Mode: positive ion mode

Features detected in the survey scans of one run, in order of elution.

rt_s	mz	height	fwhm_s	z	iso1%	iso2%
122	137.060	4.6e1	2	-	-	-
124	392.091	3.4e1	3	-	-	-
126	345.115	1.2e2	4	1	21	-
129	102.012	3.8e1	21	-	-	-
130	342.132	8.3e1	4	-	-	-
131	124.036	5.9e1	3	-	-	-
131	275.097	4.8e1	3	-	-	-
131	291.076	6.1e1	3	-	-	-
131	306.032	5.4e1	2	-	-	-
134	130.965	8.2e1	41	-	-	-
135	383.131	3.4e1	3	-	-	-
136	645.103	3.7e1	4	-	-	-
137	516.063	5.3e1	4	-	-	-
137	186.952	5.1e1	11	-	-	-
137	356.008	4.0e1	5	-	-	-
138	324.055	3.6e1	2	-	-	-
143	223.051	3.3e1	3	-	-	-
143	227.071	8.3e1	3	-	-	-
144	180.062	9.5e1	3	1	13	-
145	186.954	5.8e1	16	-	-	-
145	508.118	5.4e1	4	-	-	-
146	125.021	3.5e1	2	-	-	-
147	138.053	1.0e2	3	-	-	-
149	111.018	3.2e1	24	-	-	-
149	186.955	5.3e1	5	-	-	-
149	102.011	5.1e1	13	-	-	-
150	127.036	6.4e1	4	-	-	-
151	385.096	7.1e1	5	-	-	-
151	382.990	3.3e1	4	-	-	-
151	341.996	3.2e1	2	-	-	-
151	737.078	3.8e1	3	-	-	-
152	408.028	7.6e1	3	-	-	-
152	868.965	7.5e1	3	-	-	-
152	523.089	5.6e1	2	-	-	-
152	867.948	4.4e1	3	-	-	-
152	769.989	4.2e1	2	-	-	-
152	870.955	4.1e1	3	-	-	-
152	465.943	3.6e1	3	-	-	-
152	445.972	3.7e1	4	-	-	-
152	886.978	3.6e1	3	-	-	-
153	167.087	1.2e2	3	-	-	-
153	454.153	7.7e1	3	-	-	-
154	121.083	6.9e1	3	-	-	-
154	131.045	3.9e1	3	1	15	-
156	186.952	4.7e1	6	1	11	-
156	186.955	5.3e1	4	-	-	-
157	342.104	3.5e1	4	-	-	-
158	384.103	1.2e2	4	-	-	-
158	365.178	5.4e1	5	-	-	-
158	130.005	3.8e1	3	-	-	-
158	155.031	9.1e1	3	-	-	-
158	358.076	8.0e1	5	-	-	-
158	112.075	4.5e1	5	-	-	-
158	687.056	4.1e1	2	-	-	-
160	429.116	3.1e1	3	-	-	-
162	130.965	7.7e1	15	-	-	-
162	128.950	6.8e1	46	-	-	-
164	125.020	1.1e2	3	-	-	-
164	282.969	4.0e1	4	-	-	-
164	206.038	5.1e1	2	-	-	-
165	415.096	4.1e1	3	-	-	-
165	158.000	1.0e2	38	-	-	-
168	342.163	3.2e1	3	-	-	-
169	238.087	1.3e2	3	1	15	-
169	400.130	1.3e2	3	1	26	13
169	188.106	1.2e2	3	-	-	-
169	534.001	6.0e1	2	-	-	-
169	174.968	3.4e1	4	-	-	-
173	339.042	4.7e1	3	-	-	-
173	319.119	4.0e1	4	-	-	-
173	111.017	4.4e1	36	-	-	-
175	113.962	1.3e2	47	-	-	-
176	570.072	1.1e2	3	1	26	21
178	244.968	3.9e1	3	-	-	-
179	284.983	6.6e1	3	-	-	-
181	130.062	3.6e1	4	-	-	-
181	239.142	3.4e1	3	-	-	-
184	162.038	4.1e1	3	-	-	-
184	394.996	3.5e1	2	-	-	-
185	102.012	4.6e1	36	-	-	-
187	392.136	9.3e1	3	-	-	-
187	130.006	4.8e1	41	-	-	-
191	413.120	6.0e1	3	-	-	-
192	173.021	4.3e1	3	-	-	-
195	111.018	3.6e1	7	-	-	-
197	186.954	6.6e1	39	-	-	-
198	158.001	1.0e2	12	-	-	-
199	407.053	4.5e1	5	-	-	-
199	486.994	3.5e1	4	-	-	-
199	949.992	8.7e1	3	1	50	-
199	401.089	6.2e1	4	-	-	-
199	665.009	4.3e1	3	-	-	-
199	873.051	3.3e1	3	-	-	-
200	737.179	1.2e2	3	1	37	-
200	449.051	1.0e2	3	-	-	-
200	239.045	7.2e1	4	-	-	-
200	259.113	5.0e1	5	-	-	-
200	351.092	4.4e1	4	-	-	-
200	942.133	1.4e2	2	-	-	-
200	467.059	8.9e1	4	-	-	-
200	393.057	7.9e1	5	-	-	-
200	185.119	7.4e1	4	-	-	-
200	996.053	6.2e1	3	1	65	-
200	916.101	5.7e1	3	-	-	-
200	367.084	5.1e1	5	-	-	-
200	189.046	5.1e1	4	-	-	-
200	138.126	4.8e1	3	-	-	-
200	1011.124	4.4e1	2	-	-	-
200	351.087	3.6e1	6	-	-	-
200	179.107	3.2e1	4	-	-	-
201	209.051	1.1e2	4	-	-	-
201	753.046	5.7e1	3	-	-	-
201	549.008	4.8e1	4	-	-	-
201	550.010	4.4e1	2	-	-	-
201	518.055	4.3e1	4	-	-	-
201	1043.101	3.8e1	3	-	-	-
201	436.129	3.4e1	3	-	-	-
203	186.953	4.7e1	6	-	-	-
204	353.991	5.9e1	3	-	-	-
205	225.069	7.9e1	3	-	-	-
205	440.024	7.2e1	3	1	35	10
205	404.139	4.5e1	3	-	-	-
208	903.236	8.3e1	4	-	-	-
208	186.955	6.6e1	7	-	-	-
209	269.098	4.6e1	2	-	-	-
210	457.096	3.6e1	4	-	-	-
211	111.019	4.8e1	17	-	-	-
212	757.191	1.0e2	3	-	-	-
212	186.952	6.2e1	5	-	-	-
223	141.957	8.7e1	33	-	-	-
225	186.955	6.5e1	19	-	-	-
227	154.988	3.1e1	9	-	-	-
228	398.170	1.0e2	3	-	-	-
229	773.205	1.2e2	2	-	-	-
229	418.155	9.7e1	4	-	-	-
229	325.103	9.2e1	4	-	-	-
229	611.155	6.9e1	3	-	-	-
229	373.104	5.3e1	3	-	-	-
229	792.675	4.6e1	2	-	-	-
229	1213.216	4.3e1	2	-	-	-
229	1060.194	4.1e1	2	1	97	-
229	409.096	1.4e2	4	1	24	-
229	175.036	1.3e2	3	-	-	-
229	207.412	1.1e2	2	-	-	-
229	378.012	9.3e1	3	-	-	-
229	432.171	8.6e1	2	-	-	-
229	415.072	7.5e1	3	-	-	-
229	174.966	6.2e1	4	-	-	-
229	388.240	5.0e1	3	-	-	-
229	459.040	4.6e1	4	-	-	-
229	482.037	4.5e1	2	-	-	-
229	573.110	4.1e1	3	-	-	-
231	382.085	7.3e1	3	-	-	-
231	877.151	9.5e1	2	1	45	-
231	423.068	8.4e1	3	-	-	-
231	308.101	7.5e1	4	-	-	-
231	595.146	5.7e1	3	-	-	-
231	534.975	5.3e1	2	-	-	-
231	385.097	4.9e1	4	-	-	-
231	1010.005	4.5e1	2	-	-	-
231	531.966	3.3e1	3	-	-	-
232	403.100	5.0e1	6	-	-	-
234	355.166	9.4e1	2	-	-	-
237	741.185	6.2e1	3	-	-	-
237	386.110	1.3e2	3	-	-	-
237	224.061	1.3e2	4	-	-	-
237	611.135	1.1e2	3	-	-	-
237	790.243	9.2e1	4	-	-	-
237	635.126	8.2e1	3	-	-	-
237	797.176	5.9e1	2	-	-	-
237	175.034	5.6e1	4	-	-	-
237	595.141	4.6e1	4	-	-	-
238	433.097	1.1e2	4	-	-	-
238	1196.188	6.7e1	2	-	-	-
238	174.965	3.4e1	4	-	-	-
238	1197.205	8.3e1	4	-	-	-
238	337.996	4.1e1	2	-	-	-
239	341.125	4.7e1	3	-	-	-
239	538.168	7.4e1	3	-	-	-
239	1257.289	4.2e1	3	-	-	-
240	191.031	8.9e1	2	-	-	-
240	149.095	4.1e1	2	-	-	-
241	387.185	9.6e1	3	-	-	-
241	225.142	6.8e1	3	-	-	-
241	418.225	5.6e1	2	-	-	-
241	163.109	5.0e1	4	-	-	-
241	189.126	4.6e1	2	-	-	-
241	135.116	3.6e1	2	-	-	-
242	154.987	3.8e1	7	-	-	-
243	128.950	7.2e1	42	-	-	-
243	207.061	5.3e1	3	-	-	-
243	787.181	5.1e1	3	-	-	-
243	130.965	9.1e1	25	-	-	-
244	102.014	5.6e1	16	-	-	-
246	154.983	4.1e1	15	-	-	-
247	595.129	4.3e1	3	-	-	-
248	423.992	4.3e1	3	-	-	-
248	699.103	3.3e1	2	-	-	-
249	207.060	6.3e1	4	-	-	-
251	325.046	6.6e1	3	-	-	-
251	353.162	5.0e1	4	-	-	-
252	186.956	6.3e1	9	-	-	-
252	484.167	3.9e1	4	-	-	-
255	162.053	1.3e2	4	-	-	-
255	648.045	5.5e1	3	1	29	-
255	434.096	5.2e1	3	-	-	-
255	162.052	1.2e2	4	-	-	-
256	231.046	6.4e1	3	-	-	-
256	127.037	5.7e1	4	-	-	-
256	361.078	3.6e1	3	-	-	-
256	340.148	9.7e1	4	-	-	-
256	417.054	5.2e1	5	-	-	-
260	235.616	1.3e2	2	-	-	-
261	741.185	8.2e1	4	-	-	-
262	315.123	4.7e1	4	-	-	-
262	182.970	3.7e1	5	-	-	-
264	113.962	1.4e2	411	-	-	-
264	443.281	1.0e2	3	-	-	-
265	512.187	7.4e1	4	1	29	-
265	219.099	4.0e1	2	-	-	-
265	111.979	3.1e1	11	-	-	-
266	455.014	5.7e1	4	-	-	-
266	206.045	5.3e1	4	-	-	-
266	177.045	3.6e1	4	-	-	-
266	130.064	1.3e2	4	-	-	-
266	421.001	8.2e1	4	-	-	-
266	205.039	6.9e1	3	-	-	-
266	452.016	6.8e1	4	-	-	-
266	118.032	6.6e1	3	-	-	-
266	453.022	3.7e1	3	-	-	-
266	207.056	3.1e1	4	-	-	-
267	321.097	6.4e1	3	-	-	-
267	799.303	1.2e2	4	-	-	-
268	321.101	9.8e1	3	-	-	-
269	412.210	3.4e1	3	-	-	-
269	154.987	3.8e1	19	-	-	-
270	186.953	7.6e1	40	-	-	-
272	225.144	1.3e2	4	-	-	-
272	440.095	1.2e2	4	-	-	-
272	441.103	6.6e1	3	1	21	-
272	165.125	5.3e1	5	-	-	-
272	827.272	3.5e1	3	-	-	-
273	321.097	8.8e1	4	-	-	-
276	632.054	9.0e1	3	-	-	-
276	674.089	8.7e1	2	-	-	-
276	528.032	8.4e1	4	-	-	-
276	633.066	4.7e1	5	-	-	-
276	287.048	3.2e1	3	-	-	-
276	569.060	3.7e1	4	-	-	-
278	186.955	8.1e1	20	-	-	-
281	219.097	9.7e1	4	1	22	-
281	540.223	5.0e1	3	-	-	-
282	783.265	6.5e1	2	-	-	-
282	512.183	4.7e1	6	-	-	-
283	186.952	6.8e1	7	-	-	-
283	374.137	5.4e1	3	-	-	-
284	237.106	7.0e1	3	-	-	-
286	325.098	3.9e1	4	-	-	-
287	355.105	4.6e1	3	-	-	-
287	155.070	3.3e1	3	-	-	-
287	257.097	3.1e1	4	-	-	-
289	102.012	5.4e1	21	-	-	-
291	229.968	6.0e1	10	-	-	-
292	365.033	1.3e2	3	-	-	-
292	619.046	8.4e1	4	-	-	-
292	739.045	7.2e1	4	-	-	-
292	351.001	7.1e1	6	-	-	-
292	682.124	3.8e1	3	-	-	-
292	439.991	3.6e1	4	-	-	-
292	719.080	1.3e2	3	1	35	-
292	379.031	1.3e2	4	-	-	-
292	633.076	1.3e2	4	1	33	-
292	681.130	1.2e2	3	-	-	-
292	394.994	1.2e2	6	-	-	-
292	1414.164	1.1e2	3	-	-	-
292	1073.101	9.2e1	3	-	-	-
292	1059.089	8.8e1	4	1	70	-
292	527.080	8.7e1	2	-	-	-
292	327.063	6.7e1	4	-	-	-
292	435.012	6.3e1	3	-	-	-
292	665.097	6.3e1	4	-	-	-
292	373.060	6.3e1	5	-	-	-
292	1038.224	6.3e1	3	-	-	-
292	207.286	6.2e1	2	-	-	-
292	359.104	6.2e1	3	-	-	-
292	413.006	6.2e1	4	-	-	-
292	229.974	6.1e1	5	-	-	-
292	513.186	5.2e1	3	-	-	-
292	589.090	4.8e1	4	-	-	-
292	518.122	4.6e1	7	-	-	-
292	1400.149	4.2e1	3	-	-	-
292	357.062	4.1e1	3	-	-	-
292	664.098	4.1e1	3	-	-	-
292	707.099	3.9e1	3	-	-	-
292	547.112	3.6e1	3	-	-	-
292	1089.084	3.2e1	3	-	-	-
293	1413.164	6.1e1	3	-	-	-
293	545.101	5.8e1	4	-	-	-
293	601.034	5.1e1	3	-	-	-
293	1043.155	4.6e1	3	-	-	-
293	757.133	3.6e1	3	-	-	-
293	349.998	1.4e2	6	-	-	-
293	147.042	4.2e1	6	-	-	-
293	438.014	3.1e1	4	-	-	-
294	179.066	5.6e1	3	-	-	-
294	419.139	4.0e1	3	-	-	-
294	812.099	3.3e1	4	-	-	-
295	457.090	9.8e1	4	-	-	-
295	464.190	9.2e1	3	-	-	-
295	825.263	4.1e1	7	-	-	-
295	257.096	7.9e1	4	-	-	-
296	154.985	3.6e1	8	-	-	-
297	719.065	1.3e2	4	-	-	-
297	365.155	6.4e1	4	-	-	-
297	1129.001	3.4e1	3	1	56	-
297	1073.102	3.3e1	4	-	-	-
297	393.985	1.0e2	3	-	-	-
297	738.054	7.4e1	3	-	-	-
297	251.181	4.6e1	9	-	-	-
297	327.057	4.3e1	5	-	-	-
297	343.089	4.2e1	3	-	-	-
297	207.476	3.6e1	3	-	-	-
297	398.988	3.5e1	4	-	-	-
298	339.060	1.2e2	9	-	-	-
298	372.115	1.1e2	4	-	-	-
298	383.096	6.1e1	6	-	-	-
298	395.997	5.6e1	5	-	-	-
303	191.031	5.7e1	4	-	-	-
303	341.126	4.7e1	4	-	-	-
303	111.980	3.3e1	17	-	-	-
304	182.186	1.0e2	4	1	12	-
304	141.957	8.7e1	113	-	-	-
306	207.138	4.8e1	4	-	-	-
306	541.170	4.2e1	2	-	-	-
306	559.174	6.7e1	4	-	-	-
306	335.049	6.7e1	4	-	-	-
306	612.085	4.9e1	4	-	-	-
306	207.133	4.1e1	6	-	-	-
307	613.107	3.5e1	6	-	-	-
310	237.108	3.1e1	3	-	-	-
312	188.108	4.8e1	3	-	-	-
312	437.044	4.3e1	3	-	-	-
312	400.133	4.1e1	4	-	-	-
312	222.094	8.2e1	5	-	-	-
312	238.089	4.9e1	4	-	-	-
312	384.139	4.4e1	3	-	-	-
313	518.015	3.1e1	5	-	-	-
315	472.143	5.2e1	2	1	45	-
315	502.151	5.0e1	4	-	-	-
316	186.954	7.8e1	19	-	-	-
316	807.220	4.2e1	5	-	-	-
318	747.286	7.4e1	5	-	-	-
318	154.987	4.3e1	3	-	-	-
319	823.296	3.6e1	6	-	-	-
320	191.139	3.8e1	5	-	-	-
320	839.293	7.6e1	5	1	64	-
322	111.978	3.5e1	3	-	-	-
323	186.955	7.7e1	8	-	-	-
323	502.148	1.0e2	6	1	34	-
324	440.063	3.1e1	4	-	-	-
325	154.985	4.7e1	7	-	-	-
325	575.152	1.4e2	5	1	48	-
325	111.980	3.6e1	6	-	-	-
326	592.148	3.1e1	3	-	-	-
326	102.014	4.4e1	7	-	-	-
326	192.062	3.9e1	5	-	-	-
333	158.000	1.2e2	51	-	-	-
337	102.012	5.9e1	83	-	-	-
339	442.075	3.9e1	5	-	-	-
340	143.038	3.2e1	28	-	-	-
340	112.014	3.4e1	33	-	-	-
341	186.954	8.4e1	21	-	-	-
343	207.154	4.6e1	5	-	-	-
343	207.062	3.8e1	7	1	21	-
344	351.096	3.2e1	3	-	-	-
345	309.219	4.9e1	9	-	-	-
347	693.244	3.6e1	5	1	31	-
349	111.982	3.6e1	14	-	-	-
349	159.964	3.1e1	26	-	-	-
350	158.000	1.1e2	7	-	-	-
353	422.111	8.9e1	6	-	-	-
354	202.123	1.3e2	7	-	-	-
354	414.146	9.6e1	8	-	-	-
354	138.126	9.0e1	6	-	-	-
354	434.060	5.5e1	5	1	35	-
354	875.234	5.1e1	3	1	41	-
354	516.050	3.1e1	5	-	-	-
354	252.104	1.1e2	5	1	17	-
354	218.100	7.4e1	6	1	15	-
354	400.147	3.4e1	7	-	-	-
355	502.060	4.3e1	6	-	-	-
355	420.128	3.4e1	5	-	-	-
357	252.102	1.1e2	4	-	-	-
358	631.248	3.9e1	10	-	-	-
360	325.094	4.6e1	4	-	-	-
360	325.100	3.8e1	7	-	-	-
363	154.984	4.8e1	13	-	-	-
363	369.106	3.7e1	9	-	-	-
363	112.015	3.6e1	15	-	-	-
367	111.982	4.2e1	17	-	-	-
